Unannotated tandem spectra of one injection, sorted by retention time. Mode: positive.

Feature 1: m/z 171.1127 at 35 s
mz	intensity
55.054	7.53
57.058	10.96
72.045	24.01
83.086	3.13
84.081	7.27
89.071	12.41
108.081	7.11
110.084	2.50
125.108	100.00
171.113	74.07

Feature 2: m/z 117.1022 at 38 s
mz	intensity
59.049	10.13
72.045	56.20
73.084	5.36
74.097	100.00
100.075	55.62
100.113	9.23
117.103	26.17

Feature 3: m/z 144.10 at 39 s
mz	intensity
52.009	1.78
58.066	11.56
84.081	13.65
85.039	2.27
144.103	100.00

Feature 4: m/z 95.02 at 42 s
mz	intensity
53.998	100.00
54.034	95.61
67.029	3.25
68.050	8.26

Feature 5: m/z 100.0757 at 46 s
mz	intensity
55.054	21.51
58.029	6.15
83.086	20.39
94.049	5.03
100.076	100.00

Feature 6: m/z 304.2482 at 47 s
mz	intensity
53.003	3.81
55.054	12.13
69.070	79.49
83.086	3.40
111.116	100.00
199.169	13.04

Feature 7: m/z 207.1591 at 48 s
mz	intensity
55.055	16.35
57.070	30.59
83.060	10.97
89.060	100.00
101.096	14.36
124.088	15.38
133.086	16.48
148.087	4.90
151.096	9.88
165.115	14.73

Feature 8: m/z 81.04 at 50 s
mz	intensity
53.998	33.81
54.034	100.00
69.883	2.42

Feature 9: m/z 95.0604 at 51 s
mz	intensity
53.998	100.00
54.034	77.29
55.042	2.16
67.029	2.09
68.050	7.74
95.060	48.66

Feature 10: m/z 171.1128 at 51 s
mz	intensity
55.054	12.14
57.057	13.01
72.045	24.91
83.086	3.26
84.081	7.95
89.071	14.32
108.081	10.43
125.108	100.00
154.087	3.47
171.114	86.18

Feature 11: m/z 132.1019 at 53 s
mz	intensity
70.065	54.74
72.081	41.87
80.902	5.93
88.075	100.00
114.091	26.20
132.103	34.79

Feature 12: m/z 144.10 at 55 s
mz	intensity
56.997	1.71
58.065	14.43
84.080	14.31
144.101	100.00

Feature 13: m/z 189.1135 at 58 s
mz	intensity
62.982	27.32
64.927	11.99
66.034	40.04
107.060	100.00
129.130	5.55
148.087	43.07
189.113	80.81

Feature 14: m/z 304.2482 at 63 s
mz	intensity
53.003	5.00
55.054	9.77
69.070	63.43
111.117	100.00
199.169	13.48

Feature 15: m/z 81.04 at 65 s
mz	intensity
53.998	41.04
54.034	100.00
59.012	2.24

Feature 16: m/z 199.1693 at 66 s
mz	intensity
53.003	12.74
55.054	10.93
57.070	2.28
69.070	100.00
74.097	2.65
83.086	2.59
111.116	76.66
158.155	8.31

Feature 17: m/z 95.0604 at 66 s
mz	intensity
53.998	100.00
54.034	88.43
67.029	3.97
68.050	10.78
95.061	47.68

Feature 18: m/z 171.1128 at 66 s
mz	intensity
55.054	7.17
57.057	7.91
72.044	22.78
83.086	2.47
84.081	7.27
89.071	10.27
108.081	6.95
125.108	100.00
171.113	58.40

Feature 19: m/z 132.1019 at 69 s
mz	intensity
55.054	6.67
70.065	47.88
72.080	27.98
88.075	100.00
91.087	4.92
114.091	24.06
121.894	6.83
132.103	26.59

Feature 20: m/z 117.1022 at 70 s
mz	intensity
72.045	66.02
74.096	100.00
86.917	4.61
100.075	47.17
100.112	8.25
117.103	27.44

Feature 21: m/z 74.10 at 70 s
mz	intensity
52.138	2.16
57.045	52.34
64.321	2.18
72.491	2.39
74.097	100.00

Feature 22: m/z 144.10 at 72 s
mz	intensity
50.052	1.30
58.065	10.93
62.947	1.56
84.080	13.38
144.101	100.00

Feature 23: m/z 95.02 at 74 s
mz	intensity
53.998	100.00
54.034	78.76
68.050	9.38

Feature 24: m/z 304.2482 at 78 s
mz	intensity
53.002	6.46
55.054	12.38
69.070	83.59
71.049	2.22
83.085	3.25
111.117	100.00
199.169	12.54

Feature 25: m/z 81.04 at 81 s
mz	intensity
50.998	2.04
53.998	35.72
54.034	100.00

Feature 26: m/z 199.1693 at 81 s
mz	intensity
53.003	8.42
55.055	13.96
57.070	3.20
69.070	100.00
74.096	2.71
111.116	59.03
158.155	8.18

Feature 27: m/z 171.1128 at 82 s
mz	intensity
55.054	9.74
57.058	12.49
72.045	26.44
83.086	2.35
84.081	7.51
89.071	10.51
108.080	8.58
125.108	100.00
154.085	2.53
171.114	79.20

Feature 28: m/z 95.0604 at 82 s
mz	intensity
53.998	100.00
54.034	85.21
68.050	4.25
95.060	47.49

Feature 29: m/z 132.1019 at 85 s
mz	intensity
62.929	9.01
70.065	54.98
72.081	35.99
88.075	100.00
114.091	15.61
118.076	6.47
132.103	36.52

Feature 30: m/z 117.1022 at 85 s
mz	intensity
56.062	5.38
59.049	11.04
72.044	68.55
72.080	7.50
74.096	100.00
100.075	60.40
100.113	14.32
101.070	6.26
117.103	24.94

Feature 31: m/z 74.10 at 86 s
mz	intensity
53.383	1.57
57.045	28.25
57.070	1.62
58.813	1.59
69.976	1.90
74.096	100.00

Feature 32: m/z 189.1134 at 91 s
mz	intensity
60.082	5.23
62.982	22.58
64.927	11.11
66.034	48.34
98.947	6.16
107.060	100.00
148.087	41.80
189.113	75.10

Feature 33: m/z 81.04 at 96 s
mz	intensity
53.998	38.89
54.034	100.00

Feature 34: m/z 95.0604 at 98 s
mz	intensity
53.998	100.00
54.034	85.40
67.029	2.58
68.050	9.86
95.060	46.02

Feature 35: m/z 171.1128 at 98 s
mz	intensity
55.055	7.42
57.058	6.62
72.045	22.25
83.086	2.72
84.081	8.97
89.071	13.93
108.081	8.76
125.108	100.00
171.113	61.38

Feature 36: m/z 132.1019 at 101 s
mz	intensity
70.065	47.31
72.080	31.37
88.075	100.00
114.091	13.07
132.103	32.10

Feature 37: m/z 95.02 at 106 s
mz	intensity
53.998	100.00
54.034	69.68
67.029	2.78
68.050	4.83

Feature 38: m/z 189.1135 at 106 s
mz	intensity
62.982	13.83
64.927	14.00
66.034	40.92
73.045	4.89
107.061	100.00
123.965	8.53
139.921	5.89
148.087	44.85
189.113	72.22

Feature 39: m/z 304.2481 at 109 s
mz	intensity
53.003	5.11
55.054	9.06
69.070	76.42
71.049	2.05
83.085	2.37
111.117	100.00
199.169	13.34

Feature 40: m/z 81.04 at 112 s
mz	intensity
53.998	26.05
54.034	100.00

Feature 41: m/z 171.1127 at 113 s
mz	intensity
55.054	9.61
57.057	13.05
72.045	30.10
83.085	3.26
84.080	8.17
89.071	10.83
108.081	10.75
125.108	100.00
154.085	3.12
171.114	84.13

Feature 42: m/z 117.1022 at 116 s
mz	intensity
59.049	9.86
68.045	5.55
72.045	80.08
72.081	6.39
74.096	100.00
82.072	6.56
100.075	59.57
100.113	9.75
117.103	29.03

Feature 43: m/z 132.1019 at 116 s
mz	intensity
70.065	45.97
72.081	38.72
88.075	100.00
114.091	30.62
132.101	37.52

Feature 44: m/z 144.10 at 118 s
mz	intensity
58.065	19.25
84.080	13.56
105.839	2.17
144.101	100.00

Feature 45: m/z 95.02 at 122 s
mz	intensity
53.998	100.00
54.034	70.61
68.050	7.29

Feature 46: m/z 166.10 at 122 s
mz	intensity
73.065	13.67
83.061	5.61
124.087	100.00
166.097	22.90

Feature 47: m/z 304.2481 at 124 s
mz	intensity
53.003	7.13
55.054	14.17
57.070	2.24
69.070	91.26
83.085	3.65
111.116	100.00
199.168	10.83

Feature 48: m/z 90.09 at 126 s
mz	intensity
56.049	2.44
70.065	11.63
72.081	100.00
73.084	5.00
90.091	59.86

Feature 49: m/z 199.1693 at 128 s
mz	intensity
53.003	9.29
55.055	15.80
67.054	2.81
69.070	100.00
74.096	2.77
83.086	5.80
111.117	67.38
158.155	9.10

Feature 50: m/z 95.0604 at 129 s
mz	intensity
53.998	100.00
54.034	61.82
68.050	8.62
95.060	40.60

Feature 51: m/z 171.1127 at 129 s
mz	intensity
55.054	8.03
57.057	11.08
72.045	20.30
83.085	3.00
84.080	7.70
89.071	8.57
108.081	7.50
125.108	100.00
126.092	2.80
171.114	83.20

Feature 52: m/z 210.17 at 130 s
mz	intensity
59.049	100.00
117.090	22.28
128.953	16.31
150.065	7.21
152.007	6.80
165.214	3.24
165.905	2.82
168.076	14.36
169.033	3.50
193.145	6.39

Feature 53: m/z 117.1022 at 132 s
mz	intensity
58.066	7.05
72.045	63.96
72.080	8.49
74.097	100.00
100.075	62.55
100.113	12.10
117.103	27.22

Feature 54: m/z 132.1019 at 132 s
mz	intensity
52.963	6.86
70.066	43.97
72.081	49.76
86.010	6.77
88.075	100.00
107.929	7.50
114.091	17.24
132.103	31.67

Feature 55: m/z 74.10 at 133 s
mz	intensity
56.500	2.04
57.045	44.26
58.818	1.89
69.763	2.12
70.626	2.16
74.097	100.00

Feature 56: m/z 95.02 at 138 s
mz	intensity
53.998	100.00
54.034	59.81
67.029	2.15
68.050	6.87

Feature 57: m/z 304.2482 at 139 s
mz	intensity
53.002	7.01
55.054	14.47
69.070	80.66
83.085	3.41
111.117	100.00
199.169	13.31

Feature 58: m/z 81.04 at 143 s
mz	intensity
53.998	40.33
54.034	100.00

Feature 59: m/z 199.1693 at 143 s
mz	intensity
53.003	10.74
55.054	13.06
69.070	100.00
74.096	2.20
83.085	3.05
111.116	67.92
158.155	9.55

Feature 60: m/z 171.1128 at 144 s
mz	intensity
55.054	7.37
57.057	9.05
72.045	23.43
83.085	3.38
84.080	7.79
89.071	10.93
108.080	3.33
112.076	2.85
125.108	100.00
171.114	75.44

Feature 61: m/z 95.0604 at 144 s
mz	intensity
53.998	100.00
54.034	71.44
68.050	2.89
95.060	31.35

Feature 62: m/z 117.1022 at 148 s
mz	intensity
72.045	67.72
74.096	100.00
76.944	5.37
100.075	72.36
100.112	7.43
117.101	30.10

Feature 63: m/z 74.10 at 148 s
mz	intensity
57.045	49.46
57.070	2.76
59.638	1.99
65.883	1.92
72.198	1.94
74.096	100.00

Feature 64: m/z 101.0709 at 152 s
mz	intensity
55.054	3.95
59.061	100.00
60.045	47.63
72.081	19.52
101.071	4.70

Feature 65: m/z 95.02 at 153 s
mz	intensity
53.998	100.00
54.034	71.97
67.029	2.38
68.050	3.19

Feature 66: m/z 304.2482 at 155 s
mz	intensity
53.002	4.77
55.054	10.30
57.070	2.06
69.070	65.14
83.085	2.62
91.054	3.10
111.116	100.00
199.169	11.98

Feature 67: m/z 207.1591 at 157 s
mz	intensity
53.003	4.21
55.054	16.05
57.070	34.89
83.061	12.67
89.060	100.00
101.097	18.21
124.087	17.32
133.086	19.27
151.096	12.34
165.112	18.98

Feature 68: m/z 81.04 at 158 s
mz	intensity
53.998	37.01
54.034	100.00

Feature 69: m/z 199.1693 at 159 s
mz	intensity
53.002	8.42
55.054	17.66
69.070	100.00
71.049	2.88
111.116	62.30
158.153	9.90

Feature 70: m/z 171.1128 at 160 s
mz	intensity
55.054	10.07
57.057	6.02
72.045	28.47
83.086	3.36
84.081	10.08
89.071	10.75
108.081	8.92
112.076	2.61
125.108	100.00
171.114	75.68

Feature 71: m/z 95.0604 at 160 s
mz	intensity
53.998	100.00
54.034	80.37
68.050	7.21
95.060	27.95

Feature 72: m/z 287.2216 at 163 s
mz	intensity
55.055	11.63
69.070	87.01
75.898	5.16
83.085	4.86
111.116	100.00
199.169	5.76

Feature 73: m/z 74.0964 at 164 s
mz	intensity
57.045	27.61
68.557	1.72
74.097	100.00

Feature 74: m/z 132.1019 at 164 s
mz	intensity
70.065	51.61
72.077	6.02
72.081	45.53
83.096	6.21
88.075	100.00
114.091	28.37
132.102	48.66

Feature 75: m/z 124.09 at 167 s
mz	intensity
60.944	3.93
83.060	11.68
96.044	5.69
124.087	100.00

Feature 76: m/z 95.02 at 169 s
mz	intensity
53.998	100.00
54.034	71.44
67.029	2.40
68.050	3.04
74.910	2.08

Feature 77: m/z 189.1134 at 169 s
mz	intensity
62.982	30.74
64.927	12.22
66.034	44.04
107.061	100.00
120.863	6.02
148.087	50.73
189.113	78.81

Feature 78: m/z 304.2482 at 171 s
mz	intensity
53.002	4.70
55.054	8.29
69.070	64.55
71.049	2.32
91.054	3.23
111.117	100.00
199.169	11.51

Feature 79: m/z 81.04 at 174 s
mz	intensity
53.998	36.84
54.034	100.00

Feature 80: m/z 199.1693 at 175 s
mz	intensity
53.003	9.13
55.055	19.34
57.070	2.28
69.070	100.00
74.096	2.86
83.085	2.51
111.116	72.02
158.155	10.58

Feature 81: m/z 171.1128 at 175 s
mz	intensity
55.054	4.37
57.057	9.36
72.045	29.32
83.085	3.73
84.081	10.50
89.071	18.30
108.080	8.68
125.108	100.00
154.085	2.85
171.114	93.70

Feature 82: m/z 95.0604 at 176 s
mz	intensity
53.998	100.00
54.034	83.84
67.029	2.25
68.050	3.73
95.060	27.22

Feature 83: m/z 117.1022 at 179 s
mz	intensity
58.089	5.73
60.012	5.89
72.045	57.96
74.096	100.00
100.075	60.35
100.113	15.06
117.103	23.82

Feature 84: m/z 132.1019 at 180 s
mz	intensity
50.005	5.36
58.065	6.08
70.065	60.64
72.080	36.23
88.075	100.00
114.091	25.83
132.102	44.63

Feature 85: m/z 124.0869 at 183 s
mz	intensity
66.034	3.43
83.060	14.86
96.044	3.95
124.087	100.00

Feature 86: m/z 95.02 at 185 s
mz	intensity
53.998	100.00
54.034	79.30
67.029	2.57
68.050	2.62

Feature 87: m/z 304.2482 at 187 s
mz	intensity
53.003	4.50
55.055	9.83
69.070	70.12
71.049	2.45
83.086	2.57
91.054	3.75
111.116	100.00
199.168	12.02

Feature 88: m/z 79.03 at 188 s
mz	intensity
52.019	100.00
54.462	5.55
54.844	5.87
63.998	12.46

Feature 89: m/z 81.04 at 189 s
mz	intensity
53.998	36.16
54.034	100.00

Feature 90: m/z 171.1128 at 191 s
mz	intensity
55.055	12.21
57.057	11.16
72.045	25.76
83.086	3.16
84.081	9.22
89.071	15.11
108.081	9.63
125.108	100.00
142.087	2.66
171.114	83.74

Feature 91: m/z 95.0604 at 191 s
mz	intensity
53.998	100.00
54.034	82.62
67.029	3.78
68.050	2.75
95.060	28.71

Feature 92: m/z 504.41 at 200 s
mz	intensity
55.018	61.08
61.011	3.84
89.005	45.75
115.022	17.80
143.016	100.00
161.027	3.82
209.245	3.16
495.709	3.93

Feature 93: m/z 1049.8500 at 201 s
mz	intensity
89.005	34.74
91.002	10.11
115.021	15.54
143.016	100.00
144.020	21.24
145.011	36.50
161.026	9.42
329.213	13.57
330.221	12.63
331.214	9.92

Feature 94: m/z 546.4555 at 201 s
mz	intensity
55.018	48.90
57.070	3.53
89.006	34.59
115.022	9.66
143.016	100.00
161.027	7.46
303.796	4.23
311.154	5.32
383.748	5.26
509.537	4.35

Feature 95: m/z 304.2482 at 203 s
mz	intensity
53.002	4.86
55.054	12.41
69.070	69.87
83.085	3.09
111.117	100.00
199.169	10.65

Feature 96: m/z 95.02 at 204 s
mz	intensity
53.998	100.00
54.034	81.84

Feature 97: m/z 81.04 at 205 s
mz	intensity
53.998	31.62
54.034	100.00

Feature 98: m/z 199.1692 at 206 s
mz	intensity
53.003	9.22
55.055	12.98
57.070	2.35
69.070	100.00
74.096	2.10
83.086	2.16
111.116	73.93
158.155	10.08

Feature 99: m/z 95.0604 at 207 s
mz	intensity
53.998	100.00
54.034	65.28
66.976	2.03
95.061	14.49

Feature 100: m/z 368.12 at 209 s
mz	intensity
115.054	55.71
122.036	6.27
131.049	4.93
132.057	10.93
137.059	39.77
143.048	21.09
160.053	12.05
171.044	5.34
203.069	56.74
288.160	100.00

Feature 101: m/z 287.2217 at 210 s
mz	intensity
53.003	4.71
55.054	16.94
69.070	100.00
70.086	2.44
83.085	4.18
111.116	88.23
184.194	2.94
240.208	2.91

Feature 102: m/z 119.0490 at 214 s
mz	intensity
65.039	39.72
91.054	100.00
117.070	3.90
119.050	40.58

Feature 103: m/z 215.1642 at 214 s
mz	intensity
59.049	3.74
61.028	2.98
67.055	29.96
70.935	2.91
71.049	20.73
85.065	46.04
95.050	5.48
113.060	100.00
161.141	3.79
213.099	3.79

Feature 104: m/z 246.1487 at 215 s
mz	intensity
94.065	29.42
111.044	100.00
146.060	17.96
158.097	5.93
186.091	13.12
204.102	16.27
246.149	18.15

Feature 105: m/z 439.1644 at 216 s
mz	intensity
152.063	31.62
165.071	15.21
180.081	45.83
190.066	33.30
192.082	18.33
205.077	43.80
206.084	23.05
207.092	100.00
235.096	22.64
375.139	20.20

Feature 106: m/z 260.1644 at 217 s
mz	intensity
94.065	42.58
111.044	100.00
146.061	13.78
158.097	7.28
186.091	11.68
204.103	14.18
260.163	14.81

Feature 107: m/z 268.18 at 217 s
mz	intensity
65.039	4.69
91.054	10.04
92.057	9.78
98.984	100.00
116.995	4.33
119.050	21.08
120.053	30.42
268.181	2.22

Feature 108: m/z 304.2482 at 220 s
mz	intensity
53.002	5.63
55.054	12.78
69.070	81.25
71.049	2.35
83.085	3.28
111.117	100.00
199.169	12.98

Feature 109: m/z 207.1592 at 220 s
mz	intensity
55.054	19.86
57.070	32.06
83.060	15.37
89.060	100.00
101.096	10.36
105.070	13.73
124.086	22.25
133.086	17.40
151.098	10.68
165.113	20.07

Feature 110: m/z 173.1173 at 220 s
mz	intensity
53.002	3.02
57.070	4.22
65.039	5.37
67.055	29.66
71.049	14.89
85.065	87.99
95.050	12.27
105.070	3.04
113.060	100.00
130.159	2.97

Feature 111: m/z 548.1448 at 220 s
mz	intensity
55.018	7.49
205.071	5.37
221.104	10.24
231.086	26.25
233.102	6.58
247.118	32.81
290.161	9.12
310.131	6.24
344.174	13.06
468.186	100.00

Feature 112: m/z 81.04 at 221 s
mz	intensity
53.998	41.24
54.034	100.00
60.074	2.35

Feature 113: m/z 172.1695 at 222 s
mz	intensity
53.002	2.54
57.070	9.95
60.044	17.41
62.929	3.46
74.096	2.92
107.951	2.84
116.107	22.45
121.965	2.00
130.159	15.25
172.169	100.00

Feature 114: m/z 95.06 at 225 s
mz	intensity
53.998	100.00
54.034	67.92
65.039	3.04
67.029	4.65
67.054	9.91
68.049	2.01
95.060	13.10

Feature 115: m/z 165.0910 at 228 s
mz	intensity
91.054	62.94
105.070	40.87
107.060	37.11
117.069	13.59
119.086	43.73
123.081	78.81
124.087	11.80
147.080	100.00
148.087	31.81
165.091	77.10

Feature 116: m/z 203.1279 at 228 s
mz	intensity
57.070	5.14
59.050	23.14
87.044	18.05
101.060	75.15
105.070	4.55
111.044	100.00
129.054	11.33
142.079	3.51
158.155	3.80
185.117	12.26

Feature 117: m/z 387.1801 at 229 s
mz	intensity
53.039	7.46
69.034	6.22
79.055	11.87
91.054	16.48
93.070	9.19
95.049	3.23
103.055	6.88
105.070	100.00
119.050	20.23
121.065	9.66

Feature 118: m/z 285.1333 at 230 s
mz	intensity
65.039	22.61
91.054	54.79
109.065	42.02
119.049	25.42
137.059	100.00
144.065	12.60
165.055	82.47
207.066	19.48
225.111	22.28
267.122	19.97

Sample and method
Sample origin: Homo sapiens
MS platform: Q Exactive
Sample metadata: smoking: NonSmoker; material: urine; extract: chloroform/methanol/water (1:3:1); method: pHILIC, Q Exactive, positive mode MS/MS; clinical group: resistant hypertension patients
Project: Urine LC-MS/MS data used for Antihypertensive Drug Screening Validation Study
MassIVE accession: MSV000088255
